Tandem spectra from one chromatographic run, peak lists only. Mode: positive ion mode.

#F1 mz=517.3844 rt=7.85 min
517.3821 = 1000, 515.3671 = 282, 431.2436 = 206, 487.3736 = 180, 449.2512 = 160, 432.2499 = 101, 488.3712 = 88, 450.2556 = 58, 159.1180 = 49, 475.3409 = 49, 499.3721 = 46, 395.2210 = 45, 247.1693 = 45, 429.2267 = 45, 499.3233 = 44, 498.3044 = 43, 501.3105 = 43, 467.2718 = 42, 413.2331 = 41, 347.2497 = 37, 447.2383 = 37, 121.0977 = 37, 279.1578 = 37, 432.3237 = 33, 207.1476 = 33, 502.3182 = 33, 357.2754 = 32, 475.2324 = 31, 145.1044 = 31, 180.1434 = 31, 207.1200 = 31, 231.1452 = 30, 231.1755 = 30, 277.1352 = 30, 165.0885 = 30, 260.1734 = 30

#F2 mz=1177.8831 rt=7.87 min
357.2807 = 1000, 358.2823 = 451, 375.2892 = 289, 785.5930 = 248, 786.5955 = 120, 339.2677 = 93, 376.2918 = 65, 359.2847 = 46, 767.5799 = 38, 393.2982 = 35, 787.5965 = 31, 340.2706 = 26, 357.9001 = 21

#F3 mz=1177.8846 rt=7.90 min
357.2804 = 1000, 358.2823 = 386, 375.2888 = 262, 785.5929 = 194, 786.5945 = 86, 339.2676 = 81, 376.2915 = 62, 359.2839 = 43, 767.5801 = 30, 787.5959 = 25, 393.2990 = 24, 340.2705 = 21

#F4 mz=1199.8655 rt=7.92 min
415.2809 = 1000, 416.2842 = 284, 413.2650 = 252, 807.5710 = 178, 808.5749 = 97, 433.2919 = 94, 414.2683 = 62, 417.2873 = 51, 805.5493 = 33, 809.5771 = 26, 434.2945 = 22

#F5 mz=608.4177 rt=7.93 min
357.2772 = 1000, 431.2464 = 285, 449.2558 = 272, 358.2813 = 209, 447.2410 = 179, 429.2281 = 168, 413.2362 = 102, 450.2604 = 88, 411.2644 = 80, 430.2305 = 73, 448.2405 = 59, 359.2816 = 58, 247.1687 = 57, 410.2552 = 57, 467.2684 = 54, 215.1773 = 52, 412.2699 = 50, 355.2583 = 50, 339.2708 = 49, 149.1308 = 48, 468.2642 = 47, 432.2468 = 43, 402.2595 = 41, 175.1477 = 40, 402.7579 = 38, 107.0856 = 38, 414.2408 = 37, 275.2005 = 37, 147.1162 = 36, 435.2471 = 35, 133.0972 = 34, 403.7676 = 34, 433.2509 = 34, 221.1541 = 33, 411.7678 = 33, 163.1474 = 33

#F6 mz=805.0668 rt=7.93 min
415.2809 = 1000, 413.2653 = 951, 414.2680 = 266, 357.2776 = 238, 416.2832 = 185, 411.2507 = 99, 433.2914 = 81, 358.2814 = 76, 608.9216 = 46, 608.4138 = 44, 412.2604 = 28, 431.2458 = 25, 429.2329 = 22, 599.4181 = 20

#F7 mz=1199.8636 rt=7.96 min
415.2801 = 1000, 413.2654 = 308, 416.2834 = 291, 807.5690 = 184, 433.2895 = 101, 808.5720 = 100, 414.2693 = 91, 417.2865 = 42, 806.5637 = 29, 805.5578 = 26, 809.5779 = 25, 434.2919 = 24

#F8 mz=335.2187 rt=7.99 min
335.2178 = 1000, 149.0969 = 136, 211.0798 = 133, 267.2965 = 112, 151.0725 = 109, 213.1726 = 108, 161.1260 = 103, 105.0890 = 102, 136.0703 = 102, 175.1460 = 102, 104.9789 = 100, 170.0735 = 100, 98.0302 = 97, 157.1018 = 97, 221.1022 = 97, 200.1452 = 95, 220.1533 = 95, 147.0095 = 94, 203.0427 = 94, 189.1657 = 92, 131.0471 = 91, 141.0246 = 91, 155.0779 = 91, 197.0517 = 91, 218.0352 = 91, 151.0057 = 89, 153.0572 = 89, 197.1998 = 89, 245.1423 = 89, 127.0301 = 88, 187.1488 = 88, 256.1506 = 88, 131.0017 = 86, 149.1309 = 86, 178.1295 = 86, 234.1290 = 86

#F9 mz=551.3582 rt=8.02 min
180.1017 = 1000, 136.1123 = 290, 259.1800 = 199, 426.2722 = 112, 181.1053 = 110, 305.1844 = 53, 260.1820 = 44, 134.0987 = 40, 124.0758 = 39, 549.3617 = 37, 300.1824 = 36, 301.1872 = 32, 137.1178 = 30, 306.1915 = 29, 427.2766 = 29, 126.0920 = 25, 548.3611 = 24

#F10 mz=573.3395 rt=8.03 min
315.1665 = 1000, 202.0816 = 774, 573.3447 = 375, 327.1667 = 317, 571.3610 = 282, 148.0728 = 211, 316.1646 = 178, 281.1599 = 177, 431.2459 = 160, 203.0863 = 130, 105.0687 = 123, 323.1675 = 115, 328.1670 = 113, 448.2521 = 107, 109.1002 = 100, 162.1139 = 99, 513.2526 = 99, 205.1142 = 98, 289.1569 = 98, 357.2788 = 98, 145.1010 = 96, 158.9934 = 93, 449.2450 = 92, 282.1587 = 91, 277.2158 = 87, 426.1717 = 85, 442.2828 = 85, 290.1548 = 83, 269.2296 = 81, 188.1064 = 78, 539.5715 = 78, 559.2896 = 78, 421.2081 = 77, 570.3339 = 77, 297.1289 = 75, 466.2510 = 75

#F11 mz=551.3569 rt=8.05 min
180.1019 = 1000, 136.1118 = 280, 259.1795 = 203, 181.1058 = 116, 426.2761 = 71, 301.1902 = 68, 261.1967 = 51, 305.1848 = 50, 137.1150 = 48, 427.2792 = 45, 134.0940 = 42, 300.1843 = 38, 138.0904 = 37, 120.0812 = 33, 299.1742 = 30, 260.1842 = 28, 549.3528 = 26, 122.0943 = 24, 124.0804 = 22, 449.2410 = 21, 126.0921 = 21

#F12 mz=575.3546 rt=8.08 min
202.0826 = 1000, 315.1667 = 928, 327.1652 = 433, 573.3448 = 288, 148.0733 = 264, 316.1722 = 191, 575.3585 = 178, 203.0863 = 173, 259.1857 = 170, 328.1765 = 166, 162.1117 = 145, 160.0692 = 121, 262.1512 = 117, 305.1584 = 115, 529.3115 = 103, 349.2721 = 98, 201.1631 = 87, 427.2404 = 87, 323.2072 = 86, 340.2109 = 86, 279.1309 = 83, 559.3841 = 80, 221.1295 = 78, 493.2266 = 78, 283.1760 = 77, 187.1498 = 76, 275.1874 = 76, 404.2006 = 76, 168.1007 = 74, 319.1130 = 73, 449.2545 = 73, 167.1611 = 72, 345.1349 = 72, 479.3233 = 72, 505.6979 = 71, 360.2264 = 69

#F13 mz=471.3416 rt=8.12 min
187.1452 = 1000, 469.2667 = 826, 163.1453 = 810, 201.1620 = 810, 121.1001 = 785, 147.1168 = 772, 191.1761 = 706, 203.1803 = 706, 107.0855 = 693, 215.1783 = 677, 145.1030 = 601, 135.1144 = 598, 173.1315 = 585, 219.1729 = 585, 119.0843 = 570, 255.2037 = 538, 133.1003 = 532, 159.1166 = 522, 131.0885 = 503, 175.1461 = 503, 188.1498 = 490, 469.2908 = 487, 189.1624 = 481, 123.1161 = 472, 427.3493 = 472, 149.1325 = 465, 471.3465 = 452, 185.1269 = 449, 431.2488 = 437, 135.0833 = 430, 110.1078 = 389, 139.0815 = 377, 259.1053 = 370, 437.3324 = 367, 193.1626 = 361, 195.1388 = 361

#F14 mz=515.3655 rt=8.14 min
515.3682 = 1000, 513.3467 = 308, 449.2509 = 187, 431.2451 = 178, 162.1116 = 161, 177.1649 = 155, 497.3272 = 131, 173.1306 = 129, 487.3495 = 123, 163.1134 = 121, 447.2398 = 120, 499.3326 = 118, 290.1834 = 107, 363.2385 = 107, 131.0906 = 101, 187.1141 = 101, 224.9989 = 99, 147.1157 = 96, 181.1009 = 91, 309.1985 = 91, 431.3175 = 91, 473.3543 = 91, 161.1310 = 89, 500.3387 = 89, 221.1586 = 87, 343.1542 = 87, 429.2347 = 87, 181.1223 = 86, 343.2291 = 86, 279.1618 = 83, 121.1040 = 82, 219.1374 = 81, 339.2407 = 81, 430.2457 = 81, 512.3379 = 81, 276.1374 = 78

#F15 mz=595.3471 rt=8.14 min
595.3446 = 1000, 470.2639 = 975, 180.1011 = 463, 345.1802 = 441, 471.2695 = 400, 553.2766 = 259, 593.3369 = 221, 593.3920 = 199, 303.1693 = 182, 344.1707 = 175, 347.1747 = 153, 301.1516 = 146, 483.2794 = 141, 449.2451 = 135, 293.1422 = 132, 273.1888 = 131, 304.1855 = 131, 346.1881 = 131, 211.1032 = 125, 302.1562 = 125, 472.2601 = 124, 554.2755 = 122, 513.3052 = 118, 369.1801 = 115, 286.1983 = 112, 548.2648 = 112, 153.0540 = 111, 163.1472 = 111, 360.1712 = 111, 458.2835 = 111, 425.1615 = 109, 511.2943 = 109, 299.1847 = 108, 143.0871 = 106, 169.0215 = 105, 263.1737 = 105

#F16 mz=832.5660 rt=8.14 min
440.2758 = 1000, 299.2567 = 805, 300.2595 = 309, 401.3444 = 180, 422.2618 = 179, 383.3261 = 174, 379.2234 = 170, 441.2753 = 139, 357.2727 = 125, 438.1971 = 122, 180.1013 = 121, 418.3356 = 114, 503.3666 = 101, 488.3400 = 100, 305.1779 = 97, 437.1940 = 94, 517.3138 = 91, 443.2822 = 89, 448.2522 = 89, 379.2685 = 87, 327.2746 = 82, 301.2540 = 80, 183.1097 = 80, 602.2217 = 80, 358.2790 = 76, 287.1331 = 75, 120.0803 = 72, 661.4154 = 72, 443.1502 = 71, 299.1219 = 70, 412.2726 = 70, 423.2605 = 70, 417.3361 = 67, 244.1400 = 66, 345.2701 = 66, 496.2119 = 66

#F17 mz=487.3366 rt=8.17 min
487.3336 = 1000, 161.1322 = 356, 485.3315 = 270, 165.0927 = 268, 173.1299 = 266, 135.1166 = 224, 159.1152 = 201, 119.0855 = 187, 233.1435 = 183, 259.1640 = 179, 407.1364 = 179, 484.3031 = 179, 299.2596 = 176, 215.1473 = 171, 229.1965 = 158, 209.1121 = 154, 205.1584 = 152, 121.1011 = 147, 469.2166 = 146, 279.2350 = 144, 173.1029 = 143, 323.1848 = 138, 315.1898 = 135, 279.1383 = 133, 291.0946 = 133, 385.2012 = 132, 253.1178 = 130, 145.1033 = 129, 187.1461 = 129, 109.1037 = 127, 189.1643 = 127, 261.1772 = 127, 338.2705 = 125, 185.1289 = 121, 235.1656 = 121, 231.0982 = 119

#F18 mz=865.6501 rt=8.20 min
455.3502 = 1000, 357.2769 = 845, 191.1785 = 383, 358.2822 = 270, 456.3526 = 258, 219.1749 = 207, 409.3463 = 188, 437.3410 = 179, 339.2661 = 128, 205.1929 = 125, 475.3262 = 122, 427.3527 = 121, 355.2626 = 98, 235.1708 = 94, 473.3592 = 93, 428.3567 = 88, 247.1671 = 87, 457.3572 = 86, 163.1482 = 81, 438.3391 = 77, 471.3487 = 75, 203.1794 = 70, 192.1808 = 69, 375.2833 = 67, 471.3034 = 66, 175.1492 = 66, 248.1756 = 65, 410.3532 = 65, 217.1964 = 64, 265.1795 = 63, 161.1302 = 62, 373.2713 = 62, 177.1647 = 59, 233.1482 = 57, 337.2501 = 56, 193.1586 = 53

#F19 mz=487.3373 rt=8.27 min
487.3334 = 1000, 485.3155 = 204, 133.1031 = 171, 187.1483 = 161, 121.1002 = 156, 357.2764 = 141, 279.2185 = 126, 121.0657 = 122, 95.0865 = 118, 191.1794 = 118, 149.0973 = 117, 163.1449 = 115, 169.0963 = 113, 233.1541 = 113, 485.2195 = 110, 205.1558 = 108, 484.3147 = 108, 157.1031 = 102, 313.2622 = 101, 383.3012 = 101, 155.0853 = 100, 201.1657 = 100, 135.1132 = 99, 341.2492 = 97, 471.3566 = 96, 423.3179 = 95, 163.1117 = 94, 249.1482 = 92, 215.1798 = 91, 227.1786 = 91, 241.1793 = 91, 177.1626 = 90, 173.0898 = 87, 211.1206 = 87, 105.0727 = 86, 126.0920 = 86

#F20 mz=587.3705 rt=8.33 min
587.3691 = 1000, 365.2667 = 265, 144.1031 = 166, 366.2706 = 156, 342.2403 = 110, 357.2770 = 94, 263.2353 = 88, 558.0199 = 82, 168.1015 = 74, 440.2813 = 74, 180.1005 = 73, 137.1309 = 69, 252.2613 = 69, 157.0519 = 67, 148.0513 = 65, 567.3721 = 64, 584.3348 = 64, 253.1905 = 63, 299.1304 = 63, 123.1189 = 62, 255.2100 = 62, 458.3285 = 61, 266.1101 = 60, 301.1512 = 60, 431.2605 = 60, 585.3597 = 59, 183.0639 = 59, 412.6926 = 57, 467.7646 = 57, 551.3750 = 56, 585.4254 = 55, 449.2661 = 55, 534.3277 = 54, 450.1352 = 53, 584.2529 = 52, 160.1151 = 49

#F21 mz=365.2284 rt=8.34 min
365.2272 = 1000, 105.0694 = 159, 199.1470 = 130, 226.1318 = 109, 101.0263 = 102, 191.0938 = 99, 220.1061 = 96, 165.1703 = 95, 173.1261 = 95, 195.0510 = 95, 214.1385 = 95, 299.1908 = 95, 308.9598 = 95, 107.0855 = 93, 185.1000 = 93, 223.1251 = 93, 201.1856 = 92, 119.0899 = 90, 127.0413 = 90, 135.1132 = 90, 231.2088 = 90, 253.1432 = 89, 308.1662 = 89, 176.1034 = 87, 203.1749 = 87, 217.0901 = 87, 225.1094 = 87, 255.1165 = 87, 121.0854 = 86, 179.0365 = 86, 240.0587 = 86, 252.0898 = 86, 254.1797 = 86, 283.1430 = 86, 320.1960 = 86, 131.0542 = 84

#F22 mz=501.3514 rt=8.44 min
501.3542 = 1000, 499.3711 = 506, 498.3709 = 89, 135.1164 = 86, 177.0921 = 84, 237.1428 = 83, 481.3556 = 82, 109.0994 = 81, 279.1717 = 77, 121.1043 = 75, 101.0562 = 74, 160.0818 = 73, 347.2235 = 72, 187.1501 = 71, 159.1188 = 68, 161.1234 = 68, 436.2635 = 68, 167.1019 = 67, 367.2749 = 67, 335.2549 = 66, 145.1029 = 66, 221.1607 = 66, 295.2427 = 66, 347.2495 = 66, 485.3073 = 66, 179.1379 = 63, 195.0509 = 63, 385.2219 = 63, 441.3204 = 63, 194.0321 = 60, 421.1697 = 60, 197.1904 = 59, 236.1279 = 57, 239.2945 = 57, 99.0817 = 56, 175.1465 = 55

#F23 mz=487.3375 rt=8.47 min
487.3330 = 1000, 485.3227 = 390, 149.1377 = 277, 121.1024 = 274, 173.1311 = 268, 131.0890 = 246, 211.1447 = 211, 219.1349 = 204, 203.1770 = 183, 161.1274 = 177, 261.1533 = 170, 119.0861 = 169, 137.1006 = 167, 175.1486 = 166, 135.1150 = 163, 189.1652 = 152, 201.1617 = 150, 188.1613 = 147, 159.1172 = 142, 191.1027 = 142, 169.0983 = 139, 180.1067 = 139, 332.2214 = 139, 320.1733 = 135, 268.2083 = 129, 382.2927 = 125, 427.3059 = 125, 448.2290 = 124, 149.0948 = 122, 150.1439 = 122, 177.0872 = 121, 411.1903 = 121, 430.2445 = 121, 205.1134 = 116, 395.3273 = 116, 191.1439 = 115

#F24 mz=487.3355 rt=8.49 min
485.3271 = 1000, 211.1444 = 959, 161.0967 = 610, 203.1040 = 570, 215.1433 = 538, 183.1493 = 506, 159.1125 = 486, 117.0700 = 450, 191.1818 = 450, 133.1027 = 442, 313.2811 = 438, 199.1414 = 430, 484.2076 = 426, 158.0938 = 418, 152.0686 = 390, 181.1204 = 390, 289.1536 = 390, 358.2141 = 386, 358.1738 = 377, 477.2928 = 369, 255.2013 = 361, 469.3296 = 361, 336.3005 = 357, 399.2562 = 357, 212.1453 = 341, 203.1786 = 337, 151.0734 = 325, 467.9329 = 321, 449.2074 = 313, 213.0817 = 309, 408.2000 = 309, 178.0978 = 301, 303.2043 = 301, 91.0554 = 297, 335.2544 = 297, 163.1076 = 293

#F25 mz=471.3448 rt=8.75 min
471.3413 = 1000, 187.1463 = 700, 201.1610 = 657, 203.1780 = 627, 217.1586 = 624, 189.1608 = 586, 205.1585 = 586, 147.1174 = 555, 121.0986 = 525, 199.1474 = 512, 123.1176 = 508, 109.1019 = 494, 161.1320 = 475, 409.3423 = 473, 219.1754 = 433, 408.3286 = 418, 163.1471 = 412, 119.0845 = 406, 159.1171 = 386, 135.1176 = 382, 395.3255 = 380, 425.3382 = 371, 215.1799 = 357, 407.3289 = 355, 185.1340 = 351, 145.1011 = 339, 163.1098 = 314, 191.1806 = 304, 149.1295 = 298, 207.1749 = 290, 149.0942 = 282, 177.1633 = 282, 175.1482 = 276, 173.1363 = 274, 367.2937 = 261, 105.0748 = 251

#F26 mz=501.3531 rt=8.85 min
501.3539 = 1000, 499.3737 = 567, 415.3130 = 62, 413.2381 = 46, 469.3624 = 43, 498.3564 = 40, 485.3263 = 40, 109.1021 = 39, 189.1669 = 34, 203.0188 = 32, 236.0607 = 31, 357.2688 = 30, 483.3326 = 26, 239.1702 = 26, 431.2523 = 26, 429.2890 = 25, 483.3730 = 25, 355.2578 = 25, 481.3687 = 25, 499.2491 = 24, 449.2685 = 24, 175.1478 = 23, 161.1288 = 23, 417.3288 = 23, 317.2458 = 22, 233.1648 = 22, 470.3668 = 22, 111.0427 = 21, 179.1750 = 21, 203.1447 = 21, 447.9427 = 20, 480.2984 = 20, 161.1513 = 20, 451.2892 = 20, 184.0023 = 20, 296.1520 = 20

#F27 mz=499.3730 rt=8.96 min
499.3722 = 1000, 497.3593 = 242, 415.2511 = 84, 469.3612 = 61, 470.3675 = 61, 397.2404 = 46, 481.3292 = 41, 433.2552 = 37, 416.3148 = 37, 145.0984 = 34, 147.1177 = 32, 431.2436 = 32, 347.2515 = 29, 415.3204 = 29, 278.1884 = 28, 413.3042 = 28, 468.3446 = 28, 184.0731 = 27, 338.2998 = 27, 179.0632 = 27, 449.2425 = 27, 219.1370 = 26, 240.1481 = 26, 121.0992 = 26, 284.3062 = 25, 195.1344 = 24, 385.3380 = 24, 295.0999 = 23, 479.3483 = 22, 429.3030 = 22, 496.3282 = 22, 337.2660 = 21, 127.1468 = 21, 145.0924 = 20, 317.6785 = 20, 451.1793 = 20

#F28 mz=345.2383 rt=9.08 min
135.0454 = 1000, 345.2352 = 526, 112.0768 = 266, 159.1194 = 202, 136.0495 = 200, 155.1449 = 171, 135.1179 = 143, 105.0740 = 141, 220.0944 = 134, 177.0926 = 131, 222.1096 = 126, 205.1257 = 124, 131.0861 = 116, 325.1498 = 116, 234.1079 = 113, 92.8591 = 111, 123.1229 = 111, 188.0659 = 111, 147.0820 = 109, 185.0621 = 109, 129.0728 = 108, 173.1187 = 108, 223.1876 = 108, 298.1488 = 108, 131.0522 = 106, 155.0938 = 106, 200.0665 = 106, 146.0700 = 104, 222.1838 = 104, 250.1409 = 104, 251.0261 = 104, 109.1010 = 103, 132.9980 = 103, 205.0488 = 103, 225.1184 = 101, 240.1112 = 101

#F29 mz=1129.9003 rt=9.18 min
359.2958 = 1000, 360.2974 = 311, 341.2835 = 150, 323.2722 = 54, 342.2863 = 40, 361.2998 = 36, 249.1848 = 34, 149.1323 = 32, 195.1378 = 32, 263.2002 = 30, 177.1636 = 28, 209.1530 = 27, 163.1481 = 27, 223.1689 = 27, 169.1221 = 26, 245.2256 = 25, 191.1791 = 22

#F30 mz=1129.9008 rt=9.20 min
359.2954 = 1000, 360.2975 = 251, 341.2834 = 130, 323.2723 = 45, 342.2860 = 36, 361.2994 = 31, 149.1324 = 29, 195.1377 = 29, 263.1997 = 29, 249.1842 = 27, 209.1534 = 27, 223.1691 = 23, 245.2252 = 23, 169.1218 = 22, 177.1637 = 22, 191.1786 = 20

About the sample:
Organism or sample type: Homo sapiens
Acquired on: maXis
Preparation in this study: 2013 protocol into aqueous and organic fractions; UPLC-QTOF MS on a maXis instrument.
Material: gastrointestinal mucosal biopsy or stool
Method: aqueous extract, maXis
Title: Human dataset
